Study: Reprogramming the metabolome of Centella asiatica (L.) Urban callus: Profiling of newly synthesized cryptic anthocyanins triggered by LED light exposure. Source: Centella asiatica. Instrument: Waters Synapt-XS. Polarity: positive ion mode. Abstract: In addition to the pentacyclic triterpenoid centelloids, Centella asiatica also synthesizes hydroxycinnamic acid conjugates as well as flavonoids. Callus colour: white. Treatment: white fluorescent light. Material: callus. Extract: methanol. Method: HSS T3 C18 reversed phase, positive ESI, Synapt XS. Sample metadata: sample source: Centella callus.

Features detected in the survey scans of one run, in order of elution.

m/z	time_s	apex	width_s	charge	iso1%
514.381	888	2.2e2	2	-	-
170.110	888	2.0e2	2	-	-
709.539	889	6.2e2	6	-	-
217.125	889	2.5e2	3	-	-
355.323	889	2.1e2	3	-	-
576.560	889	5.5e2	24	1	27
225.154	890	2.3e2	1	-	-
704.577	890	2.7e2	2	-	-
710.562	890	2.1e2	3	-	-
599.559	890	4.1e2	19	-	-
229.162	890	3.4e2	29	-	-
207.146	890	2.6e2	1	-	-
360.275	890	2.0e2	2	-	-
711.544	891	2.6e2	7	-	-
709.553	891	5.2e2	2	-	-
207.142	892	2.4e2	5	-	-
229.163	892	3.3e2	8	-	-
711.570	892	2.3e2	2	-	-
687.552	892	2.1e2	6	-	-
281.272	892	2.9e2	8	-	-
224.148	892	2.5e2	2	-	-
365.143	893	3.6e2	3	-	-
728.597	893	2.0e2	4	-	-
235.191	893	6.6e2	2	1	26
599.559	893	4.1e2	6	-	-
297.266	894	2.6e2	5	-	-
283.285	894	1.9e2	3	-	-
704.587	894	2.5e2	5	-	-
355.324	894	2.3e2	2	-	-
280.124	894	2.3e2	4	-	-
319.255	894	2.2e2	2	-	-
687.557	895	2.6e2	4	-	-
199.202	895	1.9e2	2	-	-
539.367	895	4.1e2	2	-	-
601.567	895	2.0e2	11	-	-
224.153	895	2.0e2	3	-	-
734.547	895	1.9e2	3	-	-
319.250	895	2.4e2	2	-	-
199.199	896	2.6e2	5	-	-
225.152	896	2.1e2	3	-	-
733.556	897	3.2e2	5	-	-
280.117	897	3.1e2	2	-	-
600.564	897	2.2e2	2	-	-
301.099	897	2.0e2	4	-	-
242.303	897	3.1e2	3	-	-
170.112	897	2.5e2	5	-	-
710.547	897	2.5e2	7	-	-
577.565	897	2.0e2	5	-	-
224.148	897	2.2e2	2	-	-
734.555	897	2.4e2	1	-	-
319.254	897	2.3e2	1	-	-
733.543	897	4.2e2	11	-	-
496.379	897	2.5e2	3	-	-
600.547	897	2.1e2	2	-	-
710.555	898	2.0e2	2	-	-
206.159	898	2.4e2	11	-	-
496.400	898	2.1e2	2	-	-
496.383	898	3.1e2	3	-	-
319.251	898	2.3e2	2	-	-
187.143	898	4.0e2	10	-	-
174.143	899	3.3e2	21	-	-
599.570	899	3.1e2	1	-	-
281.275	899	2.2e2	7	-	-
576.555	899	5.2e2	5	-	-
687.567	899	2.9e2	3	-	-
710.545	900	2.5e2	3	-	-
187.148	900	2.3e2	2	-	-
229.164	900	3.2e2	3	-	-
225.156	900	2.8e2	9	-	-
704.566	900	2.4e2	2	1	48
385.237	900	2.4e2	2	-	-
363.253	901	3.4e2	2	-	-
704.587	901	3.0e2	4	1	59
207.140	901	2.4e2	2	-	-
242.306	901	3.0e2	5	-	-
207.149	901	2.6e2	2	-	-
319.257	901	2.4e2	5	-	-
355.318	901	1.9e2	5	-	-
576.564	901	5.1e2	4	1	35
342.132	901	4.0e2	25	-	-
577.562	901	2.3e2	7	-	-
187.142	901	2.8e2	5	-	-
704.573	901	2.2e2	2	-	-
710.569	901	2.0e2	3	-	-
277.204	902	4.4e2	2	-	-
269.232	902	2.8e2	2	-	-
728.589	902	2.0e2	2	-	-
262.166	902	2.0e2	2	-	-
170.115	902	2.0e2	2	-	-
599.556	902	4.9e2	4	-	-
687.561	902	2.2e2	3	-	-
576.556	903	5.8e2	5	-	-
280.123	903	4.0e2	9	-	-
217.126	903	2.5e2	15	-	-
283.290	903	2.3e2	4	-	-
269.227	903	2.1e2	2	-	-
577.549	903	1.9e2	3	-	-
734.545	903	2.2e2	8	-	-
301.097	903	2.9e2	2	-	-
224.149	904	2.6e2	8	-	-
319.252	904	3.1e2	4	-	-
170.111	904	2.5e2	3	-	-
248.192	904	6.6e2	7	-	-
728.596	904	2.6e2	1	-	-
335.247	904	2.6e2	5	-	-
704.599	904	2.6e2	1	-	-
360.274	904	1.9e2	3	-	-
280.119	905	2.5e2	2	-	-
207.143	905	2.2e2	8	-	-
165.129	905	6.7e2	45	-	-
711.559	905	3.7e2	25	-	-
601.564	905	2.0e2	3	-	-
733.545	905	4.2e2	6	-	-
289.209	905	2.0e2	2	-	-
225.155	905	2.7e2	12	-	-
600.560	905	2.4e2	9	-	-
733.529	906	3.2e2	1	-	-
710.538	906	3.0e2	4	-	-
599.550	906	5.7e2	3	-	-
711.550	906	2.9e2	2	-	-
734.560	906	2.2e2	9	-	-
731.534	906	2.0e2	2	-	-
382.328	907	5.9e2	2	1	33
297.269	907	2.2e2	14	-	-
710.550	907	3.0e2	4	-	-
360.341	907	2.4e2	2	-	-
281.272	907	2.2e2	3	-	-
687.560	908	4.0e2	5	-	-
711.561	908	3.4e2	4	-	-
360.279	908	2.2e2	4	-	-
199.201	908	2.3e2	2	-	-
283.288	909	2.1e2	5	-	-
267.290	909	1.9e2	7	-	-
355.249	909	4.3e2	1	-	-
427.368	909	2.1e2	2	-	-
687.545	909	2.0e2	5	-	-
558.436	909	1.9e2	1	-	-
217.127	910	2.5e2	6	-	-
577.558	910	2.1e2	5	-	-
448.404	910	4.3e2	2	1	27
404.373	910	3.8e2	2	-	-
514.418	910	3.5e2	2	-	-
319.253	910	2.4e2	2	-	-
158.111	910	2.0e2	13	-	-
492.435	910	3.0e2	2	-	-
281.275	910	2.1e2	1	-	-
711.550	911	4.6e2	3	-	-
710.568	911	2.7e2	2	-	-
728.595	911	2.5e2	6	-	-
677.962	911	3.0e2	3	-	-
194.137	911	2.1e2	3	-	-
655.940	911	4.6e2	2	1	30
229.162	911	4.3e2	12	-	-
207.141	911	1.9e2	2	-	-
655.945	912	5.3e2	1	2	90
634.420	912	4.7e2	1	1	19
242.307	912	3.7e2	15	-	-
653.470	912	3.5e2	3	2	76
280.122	912	3.1e2	4	-	-
631.963	912	3.0e2	3	2	48
217.125	912	2.1e2	3	-	-
231.146	912	2.0e2	3	-	-
633.930	912	6.7e2	3	2	80
631.452	912	4.3e2	3	-	-
600.560	912	2.8e2	8	-	-
658.424	912	2.6e2	2	-	-
354.317	912	6.8e2	38	-	-
656.436	912	2.8e2	2	-	-
224.148	912	2.0e2	6	-	-
599.568	912	4.1e2	2	-	-
614.388	912	3.9e2	2	2	74
612.911	912	3.2e2	2	2	45
609.440	913	5.8e2	3	2	74
609.935	913	3.9e2	3	-	-
614.403	913	3.6e2	2	2	76
590.916	913	3.0e2	2	-	-
592.382	913	5.0e2	3	2	53
592.871	913	4.2e2	2	-	-
588.418	913	2.0e2	2	-	-
501.840	913	3.1e2	1	-	-
578.898	913	1.9e2	3	2	98
590.891	913	2.5e2	2	-	-
342.132	913	3.2e2	4	-	-
170.112	913	2.5e2	8	-	-
534.878	913	2.3e2	3	-	-
588.427	913	2.2e2	3	-	-
570.363	914	5.4e2	3	2	72
365.139	914	5.0e2	13	-	-
548.350	914	6.2e2	2	2	66
601.571	914	2.2e2	5	-	-
360.267	914	2.1e2	2	-	-
1024.750	914	2.0e2	3	-	-
1024.714	914	2.0e2	3	-	-
521.373	914	6.6e2	3	2	62
1024.689	914	2.2e2	2	1	53
728.573	914	2.2e2	2	1	61
526.323	915	6.5e2	2	1	28
504.322	915	4.1e2	4	2	76
980.695	915	3.5e2	3	1	51
499.349	915	3.1e2	1	-	-
217.121	915	2.3e2	4	-	-
710.549	915	3.9e2	2	-	-
568.375	915	3.3e2	1	-	-
577.569	915	2.9e2	9	-	-
980.666	915	2.6e2	3	-	-
504.311	915	4.4e2	2	-	-
187.144	915	3.9e2	17	-	-
936.636	915	2.9e2	2	1	54
941.607	915	2.5e2	2	1	73
941.586	915	2.1e2	3	-	-
479.819	915	2.1e2	3	-	-
225.158	915	1.9e2	1	-	-
731.516	915	1.9e2	2	-	-
892.593	915	2.9e2	3	-	-
936.657	915	2.8e2	3	1	67
174.145	915	2.7e2	2	-	-
499.863	915	2.6e2	3	-	-
941.630	915	2.5e2	2	-	-
482.304	915	2.4e2	1	2	55
897.602	915	2.3e2	3	1	71
319.252	915	2.3e2	3	-	-
279.252	915	2.2e2	3	-	-
985.651	915	2.1e2	2	-	-
936.687	915	2.0e2	2	-	-
283.287	915	2.0e2	3	-	-
217.125	915	2.0e2	3	-	-
897.574	916	3.1e2	2	1	44
892.630	916	3.0e2	3	-	-
174.144	916	3.8e2	18	-	-
225.154	916	2.8e2	3	-	-
853.547	916	2.6e2	2	-	-
207.143	916	2.4e2	6	-	-
383.234	916	2.0e2	3	-	-
733.558	916	4.2e2	2	-	-
804.571	916	3.1e2	3	-	-
853.562	916	3.1e2	2	-	-
849.603	916	2.4e2	2	1	32
383.241	916	2.2e2	1	-	-
853.528	916	2.1e2	1	-	-
716.500	916	2.1e2	2	-	-
936.671	916	1.9e2	1	-	-
760.530	916	3.6e2	3	1	41
710.534	916	2.9e2	4	-	-
809.519	916	2.5e2	3	1	63
765.496	917	2.6e2	2	1	59
716.512	917	2.5e2	1	1	48
687.574	917	2.3e2	2	-	-
721.446	917	2.7e2	2	1	42
302.172	918	3.7e2	2	-	-
190.068	918	3.2e2	2	-	-
600.569	918	3.1e2	6	-	-
734.537	918	2.6e2	5	-	-
677.444	918	2.4e2	2	-	-
728.587	918	2.4e2	5	-	-
733.557	918	4.2e2	2	-	-
721.458	918	3.2e2	3	1	66
704.574	918	2.6e2	4	-	-
705.584	918	2.0e2	7	-	-
601.560	918	2.0e2	8	-	-
633.402	919	3.0e2	1	-	-
704.600	919	2.8e2	7	-	-
297.266	919	2.5e2	6	-	-
735.545	919	2.0e2	9	-	-
589.365	919	2.0e2	3	-	-
584.396	919	2.1e2	1	-	-
158.110	919	2.3e2	3	-	-
297.268	920	2.3e2	5	-	-
704.575	920	2.8e2	3	-	-
601.569	920	2.2e2	15	-	-
599.558	921	6.4e2	24	-	-
360.280	921	2.2e2	3	-	-
728.579	921	2.1e2	3	-	-
319.249	921	2.3e2	2	-	-
389.229	921	2.0e2	3	-	-
301.168	921	3.2e2	5	-	-
230.161	922	3.7e2	22	-	-
711.557	922	4.5e2	11	-	-
734.537	922	2.6e2	5	-	-
301.097	922	2.3e2	8	-	-
733.543	922	5.7e2	16	-	-
577.563	922	2.9e2	16	-	-
283.287	922	2.8e2	5	-	-
319.253	922	2.3e2	2	-	-
342.133	922	4.2e2	8	-	-
280.123	922	3.0e2	8	-	-
225.157	922	2.6e2	3	-	-
600.569	923	2.4e2	5	-	-
733.553	923	5.2e2	3	-	-
600.555	923	3.1e2	4	-	-
228.252	923	2.9e2	2	-	-
158.108	923	2.4e2	5	-	-
269.284	923	2.0e2	2	-	-
710.545	924	3.7e2	11	-	-
733.528	924	4.5e2	4	1	52
229.161	924	4.5e2	12	-	-
360.278	925	2.1e2	4	-	-
728.590	925	1.9e2	3	-	-
734.562	925	1.9e2	3	-	-
735.570	925	2.0e2	6	-	-
229.165	925	3.3e2	1	-	-
297.271	925	3.1e2	6	-	-
207.147	925	2.3e2	3	-	-
319.249	925	2.3e2	5	-	-
267.293	925	2.3e2	2	-	-
301.101	925	2.2e2	3	-	-
728.586	926	2.3e2	2	-	-
733.543	926	5.5e2	9	-	-
600.569	926	2.8e2	1	-	-
731.528	926	2.4e2	8	-	-
360.284	927	2.2e2	3	-	-
557.362	927	3.1e2	3	1	36
229.164	928	4.5e2	5	-	-
687.558	928	3.4e2	12	1	41
704.577	928	3.0e2	3	1	46
557.373	928	2.9e2	2	-	-
704.600	928	2.0e2	2	-	-
280.189	929	2.4e2	4	-	-
731.520	929	2.0e2	12	1	57
280.123	929	2.9e2	3	-	-
217.121	929	1.9e2	2	-	-
283.284	929	2.1e2	3	-	-
365.138	930	6.6e2	5	-	-
226.179	931	2.0e2	2	-	-
710.542	931	5.1e2	4	-	-
297.266	931	1.9e2	4	-	-
301.097	931	2.1e2	2	-	-
327.281	932	5.8e2	3	-	-
734.562	932	2.1e2	3	-	-
342.134	932	3.8e2	8	-	-
599.567	932	5.9e2	1	-	-
704.576	932	2.7e2	2	-	-
704.600	932	2.7e2	1	-	-
158.168	932	2.0e2	4	-	-
242.306	932	4.7e2	19	-	-
371.313	932	3.0e2	2	1	25
283.293	932	2.7e2	3	-	-
360.278	932	2.4e2	5	-	-
415.345	933	1.9e2	2	-	-
228.252	933	3.0e2	3	-	-
415.339	933	1.9e2	1	-	-
728.581	934	2.4e2	7	1	63
280.123	934	2.6e2	2	-	-
577.564	934	2.1e2	4	-	-
710.537	934	2.9e2	2	-	-
365.133	935	3.8e2	2	-	-
600.561	935	3.2e2	10	1	53
454.355	935	2.5e2	2	-	-
498.384	935	2.1e2	3	-	-
217.125	935	3.3e2	15	-	-
342.129	935	3.6e2	2	-	-
297.270	936	2.1e2	8	-	-
324.319	936	3.9e2	3	-	-
734.547	936	2.7e2	8	-	-
267.293	936	3.3e2	10	-	-
283.288	936	2.6e2	5	-	-
687.539	937	2.3e2	3	1	51
600.546	937	2.0e2	1	-	-
229.161	937	5.2e2	13	-	-
158.111	937	2.6e2	21	-	-
601.574	937	2.2e2	2	-	-
634.506	937	2.1e2	1	-	-
342.131	938	3.9e2	1	-	-
370.334	938	1.9e2	3	-	-
599.560	938	6.3e2	9	-	-
704.587	938	3.6e2	8	-	-
242.309	938	4.0e2	2	-	-
590.478	938	3.6e2	3	1	46
710.558	938	3.2e2	2	-	-
267.291	938	2.7e2	1	-	-
301.098	938	2.4e2	9	-	-
577.556	938	2.2e2	4	-	-
551.408	939	3.6e2	3	-	-
546.441	939	2.8e2	3	-	-
734.555	939	2.6e2	2	1	63
458.383	939	2.2e2	4	-	-
712.566	939	2.1e2	16	-	-
342.133	939	3.7e2	6	-	-
502.416	939	2.8e2	2	1	51
577.571	939	2.3e2	2	-	-
595.435	939	1.9e2	2	-	-
507.376	939	5.2e2	3	1	39
420.312	939	2.1e2	3	-	-
414.359	939	2.1e2	2	-	-
242.305	939	3.9e2	2	-	-
183.141	940	5.2e2	16	-	-
225.155	940	3.9e2	20	-	-
355.319	940	2.4e2	4	-	-
281.266	940	2.1e2	2	-	-
301.102	940	2.1e2	3	-	-
601.576	940	2.9e2	2	-	-
360.277	940	2.4e2	5	-	-
365.137	940	4.6e2	5	-	-
710.530	941	2.8e2	1	-	-
600.571	941	3.1e2	3	-	-
283.284	942	2.6e2	4	-	-
688.565	942	1.9e2	3	-	-
297.274	942	1.9e2	2	-	-
267.291	942	3.6e2	3	-	-
734.554	942	2.5e2	2	-	-
577.565	943	2.7e2	4	-	-
